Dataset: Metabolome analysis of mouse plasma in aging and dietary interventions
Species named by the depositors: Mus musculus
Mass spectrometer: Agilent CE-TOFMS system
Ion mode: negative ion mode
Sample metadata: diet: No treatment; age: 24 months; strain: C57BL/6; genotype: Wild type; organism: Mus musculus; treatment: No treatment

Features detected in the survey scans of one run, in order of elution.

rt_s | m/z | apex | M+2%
568 | 118.964 | 1.7e3 | -
568 | 58.937 | 4.6e3 | -
568 | 682.022 | 1.5e3 | -
569 | 58.718 | 4.2e3 | -
569 | 152.064 | 2.0e3 | -
570 | 92.358 | 2.8e3 | -
570 | 121.387 | 1.9e3 | -
571 | 119.962 | 6.3e3 | -
572 | 60.233 | 6.2e3 | -
572 | 194.984 | 2.7e3 | -
572 | 60.940 | 2.4e3 | -
572 | 60.650 | 3.7e3 | -
572 | 92.313 | 3.4e3 | -
572 | 60.627 | 3.4e3 | -
572 | 60.772 | 2.9e3 | -
573 | 92.431 | 2.4e3 | -
573 | 144.991 | 2.3e3 | -
573 | 121.573 | 1.8e3 | -
573 | 66.000 | 1.5e3 | -
574 | 92.660 | 1.4e3 | -
574 | 106.021 | 2.2e3 | -
574 | 152.059 | 1.9e3 | -
574 | 118.856 | 1.6e3 | -
574 | 61.874 | 1.4e3 | -
575 | 92.133 | 1.0e4 | -
575 | 60.727 | 3.0e3 | -
575 | 61.847 | 1.4e3 | -
576 | 119.847 | 7.8e3 | -
576 | 58.905 | 3.9e3 | -
576 | 120.370 | 4.7e3 | -
576 | 118.122 | 2.0e3 | -
577 | 60.129 | 8.8e3 | -
577 | 118.090 | 1.8e3 | -
577 | 118.558 | 1.8e3 | -
578 | 92.196 | 4.6e3 | -
578 | 122.041 | 2.9e3 | -
578 | 121.240 | 2.1e3 | -
578 | 86.003 | 1.4e3 | -
578 | 60.184 | 6.6e3 | -
578 | 118.363 | 1.8e3 | -
578 | 121.444 | 1.8e3 | -
578 | 150.048 | 1.7e3 | -
579 | 58.883 | 4.1e3 | -
579 | 118.933 | 1.8e3 | -
579 | 682.022 | 1.4e3 | -
580 | 62.028 | 2.7e3 | -
580 | 92.191 | 4.5e3 | -
580 | 118.464 | 1.9e3 | -
580 | 121.394 | 1.9e3 | -
581 | 58.820 | 4.2e3 | -
581 | 92.224 | 4.2e3 | -
582 | 194.989 | 2.4e3 | -
582 | 60.881 | 2.6e3 | -
582 | 124.036 | 2.2e3 | -
584 | 58.616 | 3.6e3 | -
584 | 120.958 | 2.3e3 | -
584 | 123.993 | 1.9e3 | -
584 | 61.838 | 1.4e3 | -
584 | 120.952 | 2.4e3 | -
584 | 118.616 | 1.7e3 | -
584 | 121.804 | 1.5e3 | -
585 | 58.972 | 4.4e3 | -
585 | 682.023 | 1.5e3 | -
585 | 72.993 | 1.4e3 | -
588 | 58.633 | 3.7e3 | -
588 | 118.729 | 1.8e3 | -
589 | 194.988 | 2.5e3 | -
589 | 61.345 | 1.9e3 | -
589 | 61.618 | 1.6e3 | -
589 | 344.977 | 1.4e3 | -
590 | 89.024 | 1.4e3 | -
590 | 61.897 | 1.4e3 | -
590 | 155.004 | 1.9e3 | -
591 | 103.004 | 9.2e3 | -
591 | 124.036 | 2.3e3 | -
591 | 118.387 | 1.9e3 | -
592 | 91.037 | 2.1e3 | -
592 | 118.907 | 1.6e3 | -
592 | 60.274 | 5.7e3 | -
593 | 60.654 | 3.5e3 | -
593 | 194.984 | 2.6e3 | -
594 | 60.116 | 9.2e3 | -
594 | 119.815 | 8.4e3 | -
594 | 61.090 | 3.0e3 | -
594 | 61.317 | 2.1e3 | -
594 | 121.669 | 1.6e3 | -
595 | 60.207 | 6.4e3 | -
596 | 61.655 | 1.6e3 | -
596 | 61.691 | 1.5e3 | -
596 | 120.447 | 4.1e3 | -
596 | 152.059 | 1.7e3 | -
597 | 60.184 | 6.7e3 | -
597 | 92.190 | 4.9e3 | -
597 | 60.419 | 4.5e3 | -
597 | 60.849 | 2.7e3 | -
598 | 120.173 | 7.5e3 | -
598 | 62.028 | 2.5e3 | -
598 | 65.999 | 1.4e3 | -
599 | 59.950 | 7.5e3 | -
599 | 120.683 | 3.1e3 | -
